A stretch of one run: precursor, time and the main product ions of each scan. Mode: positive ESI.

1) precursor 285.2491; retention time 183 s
[127.1463,0.761]|[149.1345,0.686]|[151.0091,0.761]|
[155.1080,0.731]|[164.1657,0.686]|[168.9526,0.686]|
[173.1609,0.866]|[227.2004,0.657]|[229.0217,0.776]|
[229.2295,0.701]|[245.0019,1.000]|[248.2488,0.657]|
[283.1076,0.657]|[283.1504,0.657]

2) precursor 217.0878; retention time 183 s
[124.0089,0.884]|[126.9803,1.000]|[141.8764,0.731]|
[149.1466,0.750]|[175.9978,0.865]|[180.9476,0.615]|
[201.0128,0.923]|[201.2019,0.269]|[215.0924,0.904]

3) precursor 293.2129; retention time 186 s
[149.0181,0.159]|[159.0661,0.150]|[160.1356,1.000]|
[161.1404,0.175]|[165.2129,0.110]|[211.0783,0.114]|
[211.9841,0.191]|[223.8209,0.159]|[231.0017,0.098]|
[236.0924,0.264]|[249.0398,0.167]|[273.2200,0.195]

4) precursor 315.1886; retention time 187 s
[140.9868,0.775]|[212.1377,0.122]|[220.9928,0.592]|
[223.9817,0.959]|[253.0187,0.694]|[261.1160,1.000]|
[273.9916,0.490]|[303.2972,0.918]|[311.8192,0.551]|
[313.1806,0.775]

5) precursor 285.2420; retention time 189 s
[109.1074,1.000]|[117.0948,1.000]|[123.1155,0.722]|
[131.0032,0.927]|[145.1233,1.000]|[167.1472,0.759]|
[169.0175,0.852]|[202.1829,0.722]|[244.9431,0.722]|
[248.9991,0.778]|[257.2142,0.889]|[265.2649,0.797]|
[267.2419,0.778]|[283.2722,0.778]

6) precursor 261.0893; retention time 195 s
[129.0948,0.638]|[132.9922,0.466]|[135.8716,0.603]|
[152.0504,0.690]|[174.9096,0.759]|[181.9908,0.724]|
[196.9125,1.000]|[203.0639,0.466]|[203.1149,0.811]|
[211.1073,0.586]|[221.9940,0.431]|[223.0567,0.690]|
[242.9789,0.569]

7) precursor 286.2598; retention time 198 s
[116.9657,0.586]|[126.0472,0.103]|[144.1016,0.569]|
[163.1249,0.741]|[193.9985,1.000]|[233.2516,0.741]|
[239.9424,0.862]|[249.0558,0.897]|[268.2253,0.604]|
[283.2723,0.707]|[284.2601,0.828]|[284.2829,0.414]

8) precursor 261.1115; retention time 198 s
[121.0269,0.580]|[166.9749,0.790]|[174.9964,0.516]|
[200.0214,0.790]|[216.0277,0.532]|[219.0244,1.000]|
[220.0267,0.919]|[220.9900,0.500]|[237.0200,0.677]|
[238.9447,0.484]|[246.0532,0.500]|[246.7371,0.532]|
[259.0867,0.758]|[259.1680,0.645]

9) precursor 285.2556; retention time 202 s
[131.0078,0.558]|[131.1104,0.754]|[163.1478,1.000]|
[178.0023,0.377]|[215.0549,0.721]|[225.1867,0.754]|
[265.2516,0.574]|[265.8353,0.098]|[283.1584,0.607]

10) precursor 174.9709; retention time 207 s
[95.1070,0.222]|[132.0052,0.344]|[133.0704,0.178]|
[150.0160,0.233]|[150.9460,0.261]|[151.0169,0.217]|
[155.9845,0.222]|[156.0666,0.278]|[158.0266,0.206]|
[158.1165,0.556]|[158.1442,0.072]|[158.9636,0.167]|
[173.0794,1.000]

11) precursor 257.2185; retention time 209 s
[86.8696,0.296]|[125.0930,0.130]|[163.1429,0.574]|
[167.1397,0.380]|[193.1223,0.528]|[195.1185,0.306]|
[196.9797,0.380]|[202.1238,1.000]|[216.0221,0.241]|
[236.9406,0.343]|[239.1080,0.491]|[241.9690,0.333]|
[255.2779,0.287]

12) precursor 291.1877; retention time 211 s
[94.8859,0.220]|[99.9845,0.209]|[142.1284,0.299]|
[160.1375,1.000]|[161.1401,0.232]|[219.1687,0.220]|
[229.1247,0.186]|[235.0146,0.328]|[240.9670,0.220]|
[251.0635,0.096]|[273.2130,0.396]|[289.1265,0.322]|
[289.2079,0.243]

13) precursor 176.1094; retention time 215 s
[106.9977,0.904]|[115.0428,0.644]|[129.1177,0.822]|
[131.0046,0.575]|[137.9649,0.507]|[138.1238,0.630]|
[147.0475,0.602]|[155.0588,1.000]|[156.9651,0.712]|
[158.0024,0.616]|[158.1275,0.959]|[158.9659,0.589]|
[164.0641,0.808]|[167.9999,0.671]

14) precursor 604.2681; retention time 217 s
[135.0032,0.600]|[254.8392,0.600]|[348.1383,0.600]|
[363.9832,1.000]|[368.9201,0.733]|[483.4788,0.717]|
[495.8965,0.500]|[544.8776,0.483]|[547.9850,0.633]|
[560.2200,0.567]|[562.0537,0.733]|[573.8289,0.750]|
[581.4860,0.567]|[602.3372,0.733]

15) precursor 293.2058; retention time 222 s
[102.1268,0.287]|[127.1018,0.322]|[135.0033,0.348]|
[141.9836,0.243]|[160.1342,1.000]|[160.1902,0.235]|
[161.1413,0.461]|[164.0592,0.461]|[189.0430,0.426]|
[197.0216,0.383]|[236.8763,0.287]|[273.2181,0.557]|
[291.2251,0.409]

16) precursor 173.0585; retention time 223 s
[94.1277,0.898]|[113.0650,0.559]|[125.0419,0.763]|
[126.9628,0.644]|[130.0033,0.695]|[131.0445,0.305]|
[132.9695,0.898]|[137.0620,1.000]|[150.0136,0.678]|
[154.0150,0.695]|[154.9648,0.814]

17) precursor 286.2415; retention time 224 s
[111.1184,0.654]|[117.1059,0.904]|[117.9775,0.635]|
[144.1042,0.731]|[157.1300,0.961]|[159.1419,1.000]|
[166.9933,0.923]|[176.0329,0.808]|[194.0001,0.635]|
[201.1886,0.673]|[240.2358,0.616]|[247.0661,0.596]|
[247.2413,0.885]|[262.0082,0.539]

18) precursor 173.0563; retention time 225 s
[113.0268,0.961]|[115.0389,0.941]|[115.1140,0.333]|
[128.9889,0.627]|[132.0052,1.000]|[132.1677,0.804]|
[132.9283,0.431]|[135.0080,0.529]|[140.0625,0.981]|
[148.9748,0.902]|[155.0615,0.647]

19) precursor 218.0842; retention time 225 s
[133.9719,1.000]|[216.1160,0.755]

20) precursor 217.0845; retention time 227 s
[95.0198,0.887]|[109.1055,0.906]|[144.9822,1.000]|
[155.9921,0.717]|[161.0200,0.623]|[170.9793,0.340]|
[174.9888,0.736]|[197.0133,0.585]|[215.0961,0.792]|
[215.2595,0.566]

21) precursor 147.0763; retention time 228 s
[103.9447,0.364]|[105.9547,0.409]|[111.1057,1.000]|
[120.1087,0.318]|[121.9724,0.446]|[122.0186,0.300]|
[122.0823,0.509]|[129.1153,0.364]|[130.0145,0.473]|
[131.0125,0.400]|[131.0581,0.391]|[142.1259,0.336]|
[144.9821,0.318]|[145.0971,0.464]

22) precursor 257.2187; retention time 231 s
[95.0857,0.754]|[103.0762,0.770]|[125.1376,0.836]|
[144.9774,0.738]|[146.9608,0.721]|[151.1025,1.000]|
[160.9897,0.639]|[193.1943,0.623]|[196.9993,0.836]|
[203.0103,0.689]|[206.0954,0.820]|[219.2101,0.623]|
[237.2261,0.852]|[253.0541,0.672]

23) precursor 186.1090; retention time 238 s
[98.9941,0.470]|[99.0634,0.342]|[127.0981,0.333]|
[128.1020,0.470]|[145.1073,1.000]|[145.9589,0.453]|
[146.1104,0.410]|[147.1079,0.350]|[156.1361,0.325]|
[163.1161,1.000]|[165.1237,0.385]|[170.9740,0.291]|
[172.9048,0.350]|[181.1222,0.359]

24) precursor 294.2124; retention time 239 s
[102.0935,0.228]|[111.9925,0.238]|[160.1359,1.000]|
[160.9693,0.238]|[161.1364,0.248]|[188.8049,0.312]|
[234.8285,0.168]|[235.9123,0.163]|[236.7995,0.104]|
[274.2225,0.218]|[294.2086,0.248]

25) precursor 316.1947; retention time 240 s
[100.9937,0.953]|[118.9996,0.790]|[137.0711,0.790]|
[150.0572,0.628]|[189.0292,0.930]|[191.9045,1.000]|
[195.1711,0.953]|[205.8210,0.349]|[245.7973,0.930]|
[251.9344,0.744]|[260.7144,0.139]|[267.1151,1.000]|
[306.7974,0.675]

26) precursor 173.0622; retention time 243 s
[113.0181,1.000]|[148.0237,0.667]|[150.0156,0.529]

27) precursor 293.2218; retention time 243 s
[114.1357,0.365]|[142.1279,0.348]|[159.8475,0.331]|
[159.9004,0.304]|[160.1360,1.000]|[219.1742,0.374]|
[225.0401,0.278]|[231.1348,0.244]|[256.2161,0.487]|
[265.1508,0.513]|[266.2602,0.278]|[273.2195,0.365]|
[291.1022,0.270]|[291.2278,0.278]

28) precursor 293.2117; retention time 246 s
[120.0633,0.079]|[139.9821,0.072]|[140.1139,0.085]|
[141.9667,0.060]|[142.1279,0.075]|[160.1357,1.000]|
[161.1395,0.166]|[195.8192,0.070]|[207.0329,0.147]|
[273.2168,0.117]|[277.1927,0.077]|[290.9834,0.070]|
[291.1602,0.087]|[291.2210,0.070]

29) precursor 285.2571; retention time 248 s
[109.1073,0.942]|[136.9754,0.673]|[149.1371,0.788]|
[198.8774,0.788]|[212.0102,0.577]|[213.0401,0.634]|
[227.0058,0.808]|[247.0716,0.634]|[248.2460,0.808]|
[249.0493,0.808]|[250.1496,0.692]|[265.2449,0.788]|
[267.2613,1.000]|[283.2620,0.558]

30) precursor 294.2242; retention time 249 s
[125.0370,0.191]|[142.1255,0.177]|[159.1187,0.240]|
[160.1364,1.000]|[167.0672,0.118]|[174.9383,0.147]|
[231.9704,0.132]|[233.1205,0.181]|[251.1324,0.235]|
[258.8378,0.069]|[258.9434,0.064]|[274.2254,0.127]|
[275.1026,0.181]

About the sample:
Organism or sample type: Homo sapiens
MS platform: maXis
Preparation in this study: Moist swabs (50% ethanol), extracted in ethanol-water (1:1); reverse-phase C18 LC, ESI positive, Bruker maXis Impact MS/MS.
Material: skin swab
Project: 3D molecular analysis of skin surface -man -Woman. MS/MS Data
